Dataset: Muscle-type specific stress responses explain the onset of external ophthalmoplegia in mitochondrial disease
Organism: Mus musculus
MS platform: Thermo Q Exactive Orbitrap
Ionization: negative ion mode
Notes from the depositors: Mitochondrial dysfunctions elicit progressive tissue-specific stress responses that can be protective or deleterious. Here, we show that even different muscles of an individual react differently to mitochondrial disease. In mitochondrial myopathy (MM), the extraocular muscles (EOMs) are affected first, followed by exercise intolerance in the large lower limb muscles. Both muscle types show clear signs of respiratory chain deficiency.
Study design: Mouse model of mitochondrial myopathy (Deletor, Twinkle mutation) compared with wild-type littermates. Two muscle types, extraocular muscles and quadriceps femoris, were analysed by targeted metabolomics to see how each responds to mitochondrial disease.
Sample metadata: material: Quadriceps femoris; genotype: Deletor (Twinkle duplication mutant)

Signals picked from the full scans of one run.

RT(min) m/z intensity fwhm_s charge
1.38 334.896 7.9e5 56 -
1.40 312.914 4.1e5 64 -
1.42 121.030 4.7e5 32 -
1.44 75.009 3.0e5 18 -
1.48 122.968 3.1e6 5 -
1.48 61.018 4.0e5 40 -
1.52 294.904 1.5e6 46 -
1.54 100.002 3.0e5 15 -
1.58 61.006 6.8e6 5 -
1.58 80.012 3.1e6 28 -
1.60 60.997 1.9e6 20 -
1.60 60.988 1.6e6 8 -
1.62 356.904 2.7e5 8 -
1.68 61.007 1.7e6 4 -
1.68 237.125 4.0e5 21 -
1.68 347.886 3.4e5 24 -
1.70 143.108 3.5e5 30 -
1.80 311.296 2.9e6 14 -
1.80 283.278 1.7e6 11 -
1.80 402.269 1.4e6 11 -
1.80 312.299 1.1e6 9 -
1.82 339.200 1.2e6 16 -
1.82 489.278 4.3e5 7 -
1.84 255.222 7.6e6 15 -
1.84 311.169 2.3e6 9 -
1.84 325.185 2.1e6 12 1
1.84 258.241 1.3e6 15 -
1.84 567.537 5.5e5 7 -
1.85 281.249 4.4e6 15 1
1.85 255.125 4.0e6 16 -
1.85 255.215 2.5e6 16 -
1.85 297.280 1.8e6 15 -
1.85 418.318 1.3e6 21 -
1.85 291.200 1.2e6 10 -
1.85 325.275 1.1e6 15 -
1.85 339.216 7.1e5 9 -
1.87 539.504 3.4e6 9 1
1.87 265.148 2.5e6 12 -
1.87 279.233 1.4e6 15 -
1.87 277.183 1.4e6 10 -
1.87 253.218 1.1e6 15 -
1.87 358.305 8.9e5 8 -
1.87 284.259 7.4e5 9 -
1.89 61.006 7.6e6 6 -
1.89 613.544 2.5e6 7 1
1.89 311.259 1.0e6 17 -
1.89 251.202 9.0e5 8 -
1.91 511.473 5.7e6 10 1
1.91 285.244 3.3e6 12 -
1.91 336.328 2.3e6 20 1
1.91 341.270 2.1e6 17 -
1.91 283.228 2.0e6 15 -
1.91 295.228 1.9e6 12 -
1.91 63.810 1.8e6 14 -
1.91 177.139 1.1e6 12 -
1.91 327.291 1.1e6 16 -
1.91 233.430 9.5e5 15 -
1.93 255.244 7.6e6 10 -
1.93 255.339 2.7e6 13 -
1.93 213.186 1.1e6 10 -
1.93 239.129 9.6e5 12 -
1.93 435.251 8.5e5 17 -
1.95 309.171 3.2e6 9 -
1.95 311.223 3.1e6 12 -
1.95 357.302 2.8e6 22 -
1.95 255.197 2.1e6 13 -
1.95 199.171 1.9e6 10 -
1.95 236.105 1.8e6 9 -
1.95 255.255 1.6e6 13 -
1.95 283.192 1.2e6 9 -
1.95 220.147 1.2e6 9 -
1.95 319.228 1.1e6 7 -
1.95 199.053 7.8e5 7 -
1.95 239.165 6.4e5 8 -
1.95 371.281 4.9e5 14 -
1.97 61.006 6.2e6 7 -
1.97 241.181 3.7e6 10 -
1.97 243.197 2.4e6 15 -
1.97 170.131 2.0e6 9 2
1.97 257.213 1.5e6 15 -
1.97 269.176 1.2e6 9 -
1.97 221.155 1.1e6 12 -
1.99 255.345 1.9e6 12 -
1.99 193.091 1.8e6 8 -
1.99 327.255 1.8e6 10 -
2.01 313.239 4.6e6 15 1
2.01 315.255 2.9e6 14 -
2.01 163.124 2.8e6 10 -
2.01 227.166 2.2e6 10 -
2.01 619.292 1.8e6 14 -
2.01 215.165 1.4e6 16 -
2.01 194.989 1.4e6 7 -
2.01 185.137 1.0e6 10 -
2.01 177.121 8.2e5 9 -
2.03 156.116 5.4e6 9 2
2.03 56.996 4.5e6 54 -
2.03 287.223 1.6e6 15 -
2.03 385.166 7.4e5 10 -
2.03 184.129 6.9e5 7 -
2.05 213.150 2.5e6 10 -
2.05 524.278 1.6e6 15 -
2.05 239.060 1.3e6 10 -
2.05 209.095 1.0e6 7 -
2.05 357.265 5.6e5 8 -
2.05 343.250 5.1e5 9 -
2.07 157.124 2.7e6 9 -
2.07 187.134 1.6e6 9 -
2.07 229.181 1.2e6 13 -
2.07 401.291 1.1e6 27 -
2.07 170.113 8.3e5 8 -
2.07 358.305 6.3e5 7 -
2.07 257.139 6.0e5 10 -
2.09 249.113 3.4e6 7 -
2.09 199.134 2.7e6 9 -
2.09 217.053 1.8e6 9 -
2.09 149.610 1.2e6 8 -
2.09 178.129 1.1e6 10 -
2.09 171.139 9.9e5 10 -
2.09 205.160 6.4e5 9 -
2.09 178.041 5.9e5 16 -
2.09 155.108 5.3e5 8 -
2.09 135.971 2.6e5 16 -
2.11 149.108 5.8e6 8 -
2.11 329.234 1.1e6 23 -
2.11 173.118 9.5e5 13 -
2.11 265.108 6.4e5 10 -
2.11 185.075 6.0e5 7 -
2.11 169.087 5.3e5 10 -
2.13 201.114 2.2e6 8 -
2.15 143.108 2.2e6 10 -
2.15 299.223 1.8e6 12 -
2.15 231.103 7.5e5 8 -
2.15 315.145 3.7e5 8 -
2.15 226.181 3.6e5 6 -
2.16 253.145 2.4e6 14 -
2.16 159.103 1.7e6 14 -
2.16 165.041 1.0e6 10 -
2.16 171.121 8.1e5 9 -
2.16 166.994 4.2e5 7 -
2.16 163.062 3.7e5 7 -
2.16 135.066 3.3e5 49 -
2.18 242.176 2.2e6 8 -
2.18 227.129 7.4e5 13 -
2.20 185.119 2.1e6 10 -
2.20 164.113 1.2e6 22 -
2.22 142.100 6.3e6 8 -
2.22 285.207 2.1e6 8 -
2.22 223.134 1.8e6 12 -
2.22 201.150 1.2e6 8 -
2.22 142.602 1.2e6 9 -
2.22 141.092 1.1e6 12 -
2.22 187.098 7.3e5 12 -
2.22 91.023 3.5e5 22 -
2.24 122.968 3.6e6 47 -
2.24 177.092 8.8e5 12 -
2.24 178.067 8.7e5 7 -
2.24 163.105 6.8e5 13 -
2.24 217.108 5.1e5 10 -
2.24 317.161 4.9e5 12 -
2.26 251.129 3.4e5 6 -
2.26 101.025 2.3e5 8 -
2.28 129.092 1.4e6 8 -
2.28 85.030 5.1e5 38 -
2.28 213.114 5.0e5 7 -
2.28 288.255 4.2e5 14 -
2.30 61.006 4.0e6 5 -
2.30 156.098 7.1e5 13 -
2.30 239.129 4.9e5 9 -
2.32 145.087 1.2e6 7 -
2.32 183.103 7.1e5 17 -
2.32 80.965 5.3e5 17 -
2.34 61.006 8.4e6 8 -
2.34 187.134 1.0e6 10 -
2.34 127.077 7.9e5 13 -
2.34 175.098 6.1e5 9 -
2.34 165.092 4.9e5 8 -
2.34 167.108 4.7e5 12 -
2.34 75.009 2.5e5 10 -
2.36 135.092 6.6e6 8 -
2.36 171.103 4.0e6 15 1
2.36 271.192 2.2e6 8 -
2.36 135.594 1.2e6 7 -
2.36 300.182 8.1e5 7 -
2.36 195.103 7.8e5 10 -
2.38 145.124 3.0e5 12 -
2.40 137.061 5.4e5 8 -
2.40 116.072 3.7e5 19 -
2.40 169.124 3.7e5 10 -
2.40 191.108 2.4e5 6 -
2.42 115.077 5.3e6 3 -
2.42 188.039 4.1e5 9 -
2.44 165.056 2.9e6 6 -
2.44 150.098 1.6e6 6 -
2.44 174.060 1.4e6 5 -
2.44 149.090 1.0e6 3 -
2.44 157.105 9.8e5 10 -
2.44 187.098 8.5e5 6 -
2.44 301.203 8.5e5 5 -
2.44 199.098 7.9e5 6 -
2.44 169.087 4.7e5 9 -
2.44 181.087 4.6e5 5 -
2.44 91.668 2.5e5 12 -
2.46 121.077 7.4e6 5 -
2.46 128.085 7.4e6 5 -
2.46 243.160 4.2e6 5 -
2.46 157.087 3.8e6 6 -
2.46 131.071 3.1e6 3 -
2.46 135.045 3.0e6 5 -
2.46 257.176 2.9e6 5 -
2.46 229.145 2.4e6 5 -
2.46 101.061 2.3e6 6 -
2.46 143.072 2.1e6 5 -
2.46 129.056 1.9e6 8 -
2.46 190.055 1.7e6 3 -
2.46 143.090 1.4e6 5 -
2.46 173.118 1.4e6 3 -
2.46 190.145 1.3e6 6 -
2.46 185.082 1.1e6 6 -
2.46 128.586 1.0e6 5 -
2.46 149.061 9.2e5 5 -
2.46 173.082 6.6e5 9 -
2.46 237.125 5.7e5 28 -
2.46 163.061 3.0e5 9 -
2.48 151.040 1.0e6 12 -
2.51 356.904 6.4e5 41 -
2.51 103.041 4.5e5 14 -
2.53 144.976 2.9e6 51 -
2.53 117.056 8.5e5 15 -
2.53 146.025 4.1e5 18 -
2.55 184.968 4.4e6 65 -
2.55 80.012 4.1e6 60 -
2.55 250.940 4.8e5 54 -
2.57 162.960 6.5e6 51 -
2.59 122.968 5.7e6 20 -
2.61 272.922 1.8e6 57 -
2.61 378.886 3.4e5 30 -
2.63 56.996 6.2e6 33 -
2.63 138.020 9.5e5 13 -
2.63 172.992 7.3e5 12 -
2.65 122.968 6.0e6 19 -
2.65 93.035 4.5e5 14 -
2.67 60.995 5.6e6 5 -
2.67 145.984 1.0e6 85 -
2.67 100.002 5.3e5 25 -
2.67 347.886 4.5e5 19 -
2.69 103.077 4.9e6 15 1
2.69 400.869 1.3e6 73 -
2.69 84.009 1.0e6 93 -
2.69 179.012 4.4e5 20 -
2.69 129.017 3.0e5 9 -
2.71 367.882 4.0e5 11 -
2.73 103.015 4.5e5 34 -
2.73 188.935 2.8e5 11 -
2.75 228.932 6.7e6 69 -
2.75 149.001 2.1e6 14 -
2.75 140.978 1.3e6 42 -
2.75 440.887 4.3e5 45 -
2.79 166.958 5.9e6 44 -
2.79 294.904 2.7e6 80 -
2.79 91.022 1.1e6 26 -
2.79 312.914 6.1e5 89 -
2.81 334.897 1.6e6 32 -
2.81 88.041 8.4e5 22 -
2.81 440.860 3.7e5 19 -
2.83 124.002 9.8e5 75 -
2.83 96.970 2.9e5 29 -
2.83 115.040 2.4e5 26 -
2.87 218.104 1.6e6 12 -
2.88 166.958 7.6e6 33 -
2.88 144.976 2.6e6 8 -
2.88 166.055 9.8e5 36 -
2.88 130.087 6.3e5 47 -
2.88 143.108 4.3e5 13 -
2.88 284.268 2.7e5 8 -
2.90 206.950 2.6e6 61 -
2.92 188.944 3.8e5 9 -
2.96 269.249 1.9e5 23 -
2.98 56.996 5.4e6 19 -
2.98 122.968 5.2e6 9 -
2.98 144.976 2.3e6 42 -
2.98 59.025 5.6e5 82 -
3.02 61.006 7.2e6 7 -
3.02 80.012 3.6e6 37 -
3.02 122.044 2.6e5 7 -
3.08 74.991 1.2e6 13 -
3.10 284.268 2.3e5 7 -
3.14 122.968 4.6e6 34 -
3.14 75.026 1.5e6 8 -
3.14 116.072 3.9e5 45 -
3.16 75.011 1.6e6 6 -
3.16 145.051 2.5e5 5 -
3.18 60.980 7.1e6 19 -
3.18 61.006 6.4e6 8 -
3.22 76.012 5.4e6 9 -
3.22 188.987 8.3e5 12 -
3.22 60.955 4.1e5 14 -
3.22 440.861 3.8e5 43 -
3.22 506.832 3.8e5 32 -
3.22 484.850 2.8e5 26 -
3.22 189.943 2.4e5 12 -
3.24 56.996 4.2e6 28 -
3.24 71.012 7.2e5 30 -
3.24 135.066 2.2e5 16 -
3.26 115.002 5.1e5 25 -
3.28 59.985 1.3e6 35 -
3.30 61.006 6.7e6 11 -
3.31 59.014 2.7e6 13 -
3.33 165.041 3.7e5 30 -
3.43 121.041 6.1e6 22 -
3.43 171.139 2.3e5 19 -
3.47 59.014 2.4e6 6 -
3.47 60.998 1.3e6 16 -
3.47 347.886 5.2e5 9 -
3.47 73.030 2.6e5 14 -
3.49 60.981 6.5e6 12 -
3.49 59.997 2.7e5 33 -
3.51 72.009 2.7e5 9 -
3.53 62.997 7.8e6 11 -
3.53 61.006 2.4e6 4 -
3.53 378.886 4.2e5 30 -
3.55 60.988 1.4e6 14 -
3.55 86.025 1.9e5 9 -
3.57 367.883 3.5e5 20 -
3.59 135.971 8.1e5 14 -
3.61 135.066 4.4e5 23 -
3.63 59.014 3.4e6 30 -
3.67 157.087 1.0e6 6 -
3.67 154.087 5.5e5 13 -
3.67 241.073 4.0e5 7 -
3.69 126.936 6.0e6 3 -
3.69 129.056 5.9e6 6 -
3.69 128.084 5.6e6 5 -
3.69 243.160 4.9e6 5 -
3.69 135.045 4.6e6 5 -
3.69 135.092 4.3e6 5 -
3.69 128.933 4.2e6 3 -
3.69 125.036 3.3e6 5 -
3.69 151.040 3.2e6 5 -
3.69 143.071 3.0e6 5 -
3.69 101.061 2.3e6 5 -
3.69 143.090 2.2e6 5 -
3.69 150.097 2.1e6 5 -
3.69 131.071 2.1e6 5 -
3.69 178.051 1.9e6 6 -
3.69 142.100 1.9e6 5 -
3.69 145.087 1.6e6 3 -
3.69 237.125 1.6e6 6 -
3.69 176.039 1.3e6 5 -
3.69 121.578 1.3e6 5 -
3.69 133.087 1.2e6 5 -
3.69 171.066 1.2e6 6 -
3.69 93.035 1.0e6 6 -
3.69 178.067 9.7e5 5 -
3.69 131.035 9.1e5 3 -
3.69 171.103 8.3e5 3 -
3.69 159.066 6.9e5 6 -
3.69 201.113 6.1e5 5 -
3.69 114.937 5.8e5 8 -
3.69 117.020 1.8e5 10 -
3.70 87.045 4.0e6 5 -
3.70 134.047 2.4e6 6 -
3.70 122.038 1.6e6 5 -
3.70 129.020 1.0e6 5 -
3.70 301.202 6.7e5 5 -
3.70 273.171 5.4e5 8 -
3.70 149.090 4.9e5 5 -
3.70 172.111 4.0e5 5 -
3.72 67.030 4.5e6 6 -
3.74 114.069 2.6e6 7 -
3.74 229.145 2.2e6 6 -
3.74 85.030 7.8e5 13 -
3.74 138.056 4.3e5 5 -
3.76 137.036 8.8e5 8 -
3.76 136.082 5.2e5 10 -
3.78 347.886 5.9e5 23 -
3.78 250.940 4.0e5 13 -
3.80 143.108 4.9e5 39 -
3.82 122.968 4.3e6 6 -
3.82 163.061 3.1e5 8 -
3.84 56.996 4.3e6 13 -
3.86 116.072 2.7e5 18 -
3.86 96.970 2.6e5 11 -
3.88 144.976 2.1e6 96 -
3.88 484.850 2.7e5 8 -
3.88 440.887 2.4e5 13 -
3.90 162.960 3.7e6 82 -
3.90 162.023 1.8e6 8 -
3.90 129.019 7.7e5 11 -
3.90 197.059 4.9e5 9 -
3.90 189.943 3.0e5 11 -
3.92 59.996 5.3e5 33 -
3.94 59.014 2.9e6 13 -
3.96 103.041 2.7e6 11 -
3.96 115.040 1.7e6 11 -
3.96 100.002 4.0e5 22 -
3.96 506.832 3.5e5 12 -
3.98 103.077 3.8e5 5 -
4.00 159.030 3.6e5 12 -
4.02 140.978 9.6e5 70 -
4.02 124.002 9.1e5 83 -
